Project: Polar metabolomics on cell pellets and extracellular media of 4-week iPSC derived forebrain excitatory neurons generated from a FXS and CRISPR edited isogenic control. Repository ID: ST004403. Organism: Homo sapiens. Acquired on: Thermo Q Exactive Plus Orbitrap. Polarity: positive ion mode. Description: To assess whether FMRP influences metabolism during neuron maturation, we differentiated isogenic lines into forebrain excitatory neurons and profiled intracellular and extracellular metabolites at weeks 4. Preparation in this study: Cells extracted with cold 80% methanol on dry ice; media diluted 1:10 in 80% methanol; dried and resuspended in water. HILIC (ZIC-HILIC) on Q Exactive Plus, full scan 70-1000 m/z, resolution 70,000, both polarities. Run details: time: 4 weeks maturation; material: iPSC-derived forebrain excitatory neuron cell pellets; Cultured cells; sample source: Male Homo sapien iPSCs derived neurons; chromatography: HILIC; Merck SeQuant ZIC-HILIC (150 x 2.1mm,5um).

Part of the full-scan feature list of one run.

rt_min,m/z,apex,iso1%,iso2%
6.41,118.075,5.2e6,-,-
6.44,244.098,1.3e6,-,-
6.46,117.068,5.0e6,-,-
6.49,116.071,1.6e9,-,-
6.49,70.066,6.9e7,-,-
6.49,160.035,3.2e6,-,-
6.49,310.107,1.3e6,-,-
6.51,157.097,9.7e6,-,-
6.51,117.068,6.0e6,-,-
6.51,104.107,1.3e6,-,-
6.51,369.169,1.1e6,-,-
6.53,116.064,4.1e6,-,-
6.53,116.061,3.3e6,-,-
6.53,116.110,1.7e6,-,-
6.56,98.060,9.7e5,-,-
6.58,116.071,1.7e9,0,-
6.58,368.167,5.0e6,-,-
6.58,234.077,3.8e6,-,-
6.58,138.053,3.1e6,-,-
6.58,370.164,1.3e6,23,-
6.60,117.074,9.7e7,2,1
6.60,70.066,8.5e7,7,-
6.60,121.088,4.4e6,-,-
6.60,192.576,1.1e6,-,-
6.63,116.067,1.2e7,-,-
6.63,116.065,4.9e6,-,-
6.63,116.111,2.3e6,-,-
6.63,116.082,1.6e6,-,-
6.65,123.044,1.0e6,-,-
6.65,188.101,1.0e6,-,-
6.68,182.081,9.6e6,14,-
6.70,136.076,3.1e6,-,-
6.70,165.055,2.2e6,-,-
6.75,113.108,2.7e6,-,-
6.75,250.051,1.9e6,-,-
6.77,90.092,1.6e6,-,-
6.79,74.097,5.4e6,-,-
6.82,163.116,8.9e6,-,-
6.89,88.076,4.6e6,-,-
6.89,171.149,3.2e6,-,-
6.89,130.159,1.8e6,-,-
6.89,104.071,1.0e6,-,-
6.91,146.118,2.1e6,-,-
6.91,118.123,1.2e6,8,-
6.94,122.081,5.8e6,5,9
6.94,72.081,3.2e6,-,-
6.94,113.108,3.0e6,-,-
6.94,111.092,1.3e6,-,-
6.96,162.113,2.1e8,7,1
6.96,173.092,1.1e6,8,-
7.03,198.089,2.8e6,-,-
7.06,74.097,6.1e6,-,-
7.06,70.066,1.5e6,-,-
7.06,100.113,1.1e6,-,-
7.11,130.159,1.7e6,11,-
7.13,113.108,3.1e6,-,-
7.15,74.097,5.9e6,-,-
7.15,166.053,2.1e6,5,4
7.18,259.092,2.4e6,11,-
7.20,247.058,1.4e6,7,-
7.27,262.128,1.2e6,13,-
7.32,711.070,1.3e6,9,-
7.35,713.067,1.5e6,8,80
7.37,274.092,1.9e6,13,-
7.39,121.069,1.0e6,-,-
7.42,212.095,2.7e7,8,4
7.42,74.061,4.9e6,-,-
7.42,205.068,4.5e6,7,-
7.44,164.029,1.3e6,-,-
7.47,113.108,2.9e6,-,-
7.47,234.077,2.6e6,9,-
7.47,229.118,1.7e6,11,-
7.49,104.071,2.0e6,6,-
7.49,111.092,1.6e6,-,-
7.51,336.087,1.9e6,-,-
7.51,90.055,1.4e6,-,-
7.54,146.118,5.6e6,-,-
7.54,132.102,3.8e6,-,-
7.54,118.086,3.0e6,-,-
7.54,72.081,2.7e6,-,-
7.56,79.022,1.1e6,-,-
7.58,133.074,6.2e6,-,-
7.58,74.097,5.8e6,-,-
7.58,86.061,2.6e6,-,-
7.58,146.081,1.3e6,-,-
7.58,385.154,1.2e6,-,-
7.61,258.110,4.0e8,8,1
7.61,120.066,2.0e8,0,1
7.61,102.055,4.0e7,4,-
7.61,74.061,3.8e7,3,-
7.61,104.107,9.5e6,-,-
7.61,146.118,6.9e6,-,-
7.61,259.107,1.4e6,-,-
7.61,161.092,1.2e6,-,-
7.63,74.097,5.5e6,-,-
7.63,86.097,2.1e6,-,-
7.63,97.076,1.4e6,-,-
7.66,133.074,1.5e7,-,-
7.66,121.069,8.9e6,16,-
7.66,86.061,3.0e6,-,-
7.68,132.077,1.6e9,4,-
7.68,280.092,1.5e7,9,-
7.68,296.066,2.4e6,12,-
7.68,343.164,1.8e6,-,-
7.68,348.070,1.0e6,-,-
7.70,390.183,1.9e6,-,-
7.73,170.058,1.0e6,-,-
7.77,114.066,2.2e7,-,-
7.77,154.059,1.0e6,-,-
7.80,132.077,2.3e9,4,-
7.80,90.055,4.2e7,3,-
7.80,133.074,2.5e7,5,-
7.80,389.179,1.4e7,-,-
7.80,263.146,1.4e7,10,-
7.80,537.195,3.5e6,28,-
7.80,86.061,2.4e6,-,-
7.80,129.066,1.6e6,-,-
7.82,515.213,1.1e7,18,-
7.85,132.085,3.6e6,-,-
7.85,284.106,2.7e6,-,-
7.85,362.084,2.5e6,-,-
7.85,72.056,1.1e6,-,-
7.85,87.079,9.8e5,-,-
7.87,147.076,3.5e7,-,-
7.87,130.050,3.0e7,-,-
7.87,114.066,2.6e7,5,-
7.87,84.045,6.1e6,-,-
7.87,132.126,2.9e6,-,-
7.87,132.092,2.8e6,-,-
7.87,258.092,1.1e6,-,-
7.89,133.080,9.2e7,-,-
7.89,132.073,1.5e7,-,-
7.89,132.072,1.4e7,-,-
7.89,258.099,2.5e6,-,-
7.89,115.050,9.6e5,-,-
7.92,104.107,1.2e7,-,-
7.92,262.103,1.0e6,-,-
7.94,90.055,2.5e7,-,-
7.94,110.072,6.2e6,-,-
7.94,106.087,4.1e6,-,-
7.94,132.028,2.0e6,-,-
7.96,129.066,3.8e6,-,-
7.96,113.108,3.0e6,-,-
7.96,126.022,2.5e6,-,-
7.99,104.107,9.4e6,-,-
7.99,144.982,1.4e6,-,-
8.01,110.027,1.0e7,-,-
8.01,131.053,6.2e6,-,-
8.01,120.066,5.4e6,-,-
8.01,133.061,4.1e6,-,-
8.03,88.076,4.7e6,-,-
8.03,169.058,2.1e6,-,-
8.03,115.123,1.3e6,-,-
8.03,148.073,1.2e6,-,-
8.06,84.045,2.8e7,-,-
8.06,170.058,1.2e6,-,-
8.06,130.045,1.0e6,-,-
8.08,156.077,6.5e7,7,1
8.08,171.076,1.0e7,9,-
8.08,146.092,8.9e6,7,-
8.08,116.071,4.7e6,-,-
8.08,72.081,2.3e6,-,-
8.08,83.061,1.5e6,-,-
8.11,147.076,1.3e8,6,1
8.11,664.116,4.7e6,30,7
8.11,365.105,3.6e6,14,-
8.11,101.071,2.8e6,-,-
8.11,229.118,2.6e6,10,-
8.13,130.050,1.4e8,5,-
8.13,110.072,1.7e7,6,-
8.13,123.055,3.2e6,-,-
8.13,162.097,1.9e6,-,-
8.13,85.048,1.7e6,-,-
8.13,332.562,1.2e6,-,-
8.15,104.107,5.9e6,-,-
8.15,131.118,1.6e6,-,-
8.15,330.073,1.3e6,-,-
8.15,147.071,1.1e6,-,-
8.18,104.071,3.0e7,-,-
8.20,84.045,3.3e7,-,-
8.20,86.061,1.2e7,-,-
8.20,130.159,2.5e6,-,-
8.22,113.108,3.1e6,-,-
8.25,74.097,6.4e6,-,-
8.25,133.061,4.7e6,-,-
8.27,131.118,4.3e6,7,-
8.27,86.097,4.1e6,-,-
8.27,128.071,2.2e6,-,-
8.27,222.029,1.1e6,-,-
8.30,104.107,8.7e6,-,-
8.30,114.067,4.5e6,-,-
8.30,178.123,1.2e6,-,-
8.30,389.121,1.2e6,-,-
8.32,118.061,9.5e6,-,-
8.32,206.055,4.8e6,6,-
8.32,149.064,4.1e6,-,-
8.32,171.149,3.2e6,-,-
8.32,72.081,2.4e6,-,-
8.34,86.061,2.5e7,-,-
8.34,106.050,5.1e6,-,-
8.34,86.097,3.2e6,-,-
8.34,184.065,3.1e6,-,-
8.37,87.045,2.6e7,-,-
8.37,128.071,3.6e6,7,-
8.37,159.149,1.7e6,-,-
8.39,104.071,9.3e7,0,1
8.39,513.139,1.0e6,22,-
8.41,308.091,1.3e7,14,5
8.41,162.076,6.3e6,-,-
8.41,116.071,4.8e6,-,-
8.41,105.074,4.1e6,-,-
8.44,88.048,1.3e6,-,-
8.44,87.064,1.2e6,-,-
8.48,144.066,3.4e6,-,-
8.48,329.149,1.4e6,-,-
8.48,101.035,1.2e6,-,-
8.51,76.040,3.3e6,-,-
8.51,83.061,2.0e6,-,-
8.53,118.061,1.2e8,3,2
8.53,301.127,8.2e6,9,-
8.53,86.097,3.7e6,-,-
8.56,148.060,1.1e8,6,1
8.56,84.045,2.0e7,-,-
8.56,106.050,1.1e7,4,-
8.56,134.045,7.0e6,-,-
8.56,102.055,6.9e6,5,-
8.56,88.040,2.5e6,-,-
8.56,184.056,2.1e6,-,-
8.56,119.058,1.6e6,-,-
8.58,162.076,1.2e7,-,-
8.58,262.051,1.1e7,4,4
8.58,216.063,9.2e6,6,-
8.58,104.107,4.7e6,-,-
8.58,399.129,1.4e6,-,-
8.60,184.073,9.0e8,6,1
8.60,125.000,3.8e6,-,-
8.60,399.144,2.8e6,-,-
8.60,98.985,1.4e6,-,-
8.60,198.053,9.7e5,-,-
8.63,550.206,1.4e6,17,-
8.65,367.139,9.6e7,11,2
8.65,86.097,4.5e6,8,-
8.65,185.071,3.1e6,-,-
8.65,183.992,1.0e6,-,-
8.67,104.107,5.5e6,-,-
8.67,125.000,3.5e6,-,-
8.67,166.026,1.1e6,-,-
8.70,162.076,1.8e7,6,-
8.70,184.067,5.1e6,-,-
8.72,144.066,6.0e6,8,-
8.72,116.071,4.7e6,-,-
8.72,427.106,3.3e6,16,-
8.74,134.045,9.5e6,5,-
8.74,111.092,1.6e6,-,-
8.74,395.161,1.6e6,14,-
8.74,98.060,1.2e6,-,-
8.77,184.084,2.8e6,-,-
8.77,395.109,2.4e6,15,-
8.79,88.076,4.8e6,-,-
8.84,156.077,2.2e7,-,-
8.84,111.092,1.9e6,-,-
8.89,72.081,2.2e6,-,-
8.91,428.037,1.1e6,-,-
8.91,83.061,9.6e5,7,-
8.93,74.097,6.8e6,-,-
8.93,171.149,3.3e6,-,-
8.96,212.095,1.4e7,7,-
8.96,132.077,5.9e6,-,-
8.96,489.115,3.6e6,19,4
8.98,212.043,4.2e7,4,1
8.98,423.079,2.8e6,10,2
9.03,114.067,1.6e7,4,-
9.05,74.097,6.4e6,-,-
9.05,353.062,1.4e6,7,-
9.08,156.077,2.3e7,-,-
9.08,88.076,5.1e6,-,-
9.08,111.092,1.8e6,-,-
9.10,110.072,5.8e6,-,-
9.10,72.081,2.2e6,-,-
9.10,83.061,1.0e6,-,-
9.18,118.087,1.7e6,-,-
9.18,164.008,1.0e6,-,-
9.20,132.102,2.1e6,-,-
9.22,171.149,3.6e6,-,-
9.27,283.045,2.0e6,5,-
9.30,142.027,1.2e7,2,1
9.34,111.092,1.8e6,-,-
9.42,130.159,1.4e6,-,-
9.44,74.097,9.3e6,-,-
9.44,104.107,5.5e6,-,-
9.44,263.124,1.2e6,11,-
9.46,116.071,3.6e6,-,-
9.49,123.056,2.2e6,-,-
9.49,114.092,1.8e6,-,-
9.49,120.066,1.0e6,-,-
9.56,156.077,8.1e6,-,-
9.56,223.075,7.9e6,8,4
9.56,110.072,2.2e6,-,-
9.66,104.107,5.6e7,5,-
9.66,131.118,7.4e6,6,-
9.66,114.092,3.5e6,7,-
9.68,132.077,9.9e5,-,-
9.70,171.149,3.5e6,-,-
9.73,104.107,4.5e7,-,-
9.73,111.092,1.9e6,-,-
9.73,110.072,1.8e6,-,-
9.80,198.028,2.9e6,4,-
9.82,508.003,6.9e6,12,3
9.87,118.087,1.3e6,-,-
9.90,265.112,6.7e6,-,-
9.97,88.076,5.2e6,-,-
9.97,171.149,3.5e6,-,-
9.99,136.062,4.1e6,6,-
9.99,122.072,2.1e6,8,-
9.99,130.159,1.5e6,-,-
10.07,123.056,2.1e6,-,-
10.11,74.097,7.9e6,-,-
10.11,111.092,2.2e6,-,-
10.16,305.098,1.5e7,12,2
10.16,350.156,1.2e7,14,2
10.16,148.061,5.4e6,6,-
10.16,130.159,1.4e6,-,-
10.19,327.080,3.4e6,11,2
10.33,88.076,5.4e6,-,-
10.33,136.062,2.8e6,-,-
10.33,118.087,1.3e6,-,-
10.36,242.642,1.2e6,26,-
10.43,156.077,8.6e6,-,-
10.45,110.072,2.2e6,-,-
10.48,88.076,5.0e6,-,-
10.53,116.071,3.0e6,-,-
10.55,203.150,5.3e6,9,-
10.55,171.149,3.4e6,-,-
10.55,123.056,2.0e6,-,-
10.55,130.159,1.4e6,-,-
10.65,171.149,3.4e6,-,-
10.67,156.077,8.4e6,-,-
10.67,635.142,1.3e6,24,10
10.67,307.083,1.1e6,23,-
10.70,613.159,1.0e7,24,10
10.70,100.113,9.8e5,-,-
10.72,116.071,3.2e6,-,-
10.74,88.076,5.3e6,-,-
10.77,130.159,1.5e6,-,-
10.87,171.149,3.4e6,-,-
10.96,74.097,8.7e6,-,-
10.99,88.076,5.8e6,-,-
10.99,171.149,3.7e6,-,-
10.99,115.123,1.5e6,-,-
10.99,100.113,1.0e6,-,-
11.06,110.072,2.0e6,-,-
11.13,156.077,7.4e6,-,-
11.13,130.159,1.6e6,-,-
11.13,87.092,1.2e6,-,-
11.16,118.087,1.1e6,-,-
11.25,189.160,3.2e6,9,-
11.28,118.087,1.0e6,-,-
11.42,114.092,1.1e6,-,-
11.45,100.113,1.1e6,-,-
11.47,130.159,1.7e6,-,-
11.50,116.071,6.7e6,6,-
11.50,133.097,5.1e6,6,1
11.50,115.087,1.7e6,-,-
11.50,87.092,1.2e6,-,-
11.52,111.092,2.3e6,-,-
11.57,100.113,1.1e6,-,-
11.62,88.076,5.8e6,-,-
11.76,110.072,1.5e6,-,-
11.88,104.107,1.3e6,-,-
11.93,110.072,1.4e6,-,-
11.96,111.092,2.6e6,-,-
11.96,123.056,2.2e6,-,-
11.96,87.092,1.4e6,-,-
11.98,138.068,1.2e6,-,-
12.00,72.081,2.6e6,-,-
12.05,94.066,1.0e6,-,-
12.10,123.056,2.4e6,-,-
12.10,90.092,1.4e6,-,-
12.10,137.064,1.0e6,-,-
12.12,74.097,1.4e7,-,-
12.12,88.076,7.5e6,-,-
12.12,113.108,6.2e6,-,-
12.12,171.149,4.6e6,-,-
12.12,111.092,3.3e6,-,-
12.12,138.068,3.0e6,6,-
12.12,116.071,2.7e6,-,-
12.12,104.107,2.7e6,8,-
12.12,130.159,2.3e6,-,-
12.12,115.123,2.1e6,-,-
12.12,100.113,1.4e6,-,-
12.12,96.081,1.3e6,-,-
12.12,118.087,1.1e6,-,-
12.12,83.061,9.6e5,-,-
12.15,137.071,3.8e8,8,-
12.15,72.081,2.9e6,-,-
12.15,94.066,1.6e6,9,-
12.15,144.982,1.1e6,7,-
12.17,123.056,2.7e6,-,-
12.20,137.078,2.0e6,-,-
12.24,137.067,1.8e6,-,-
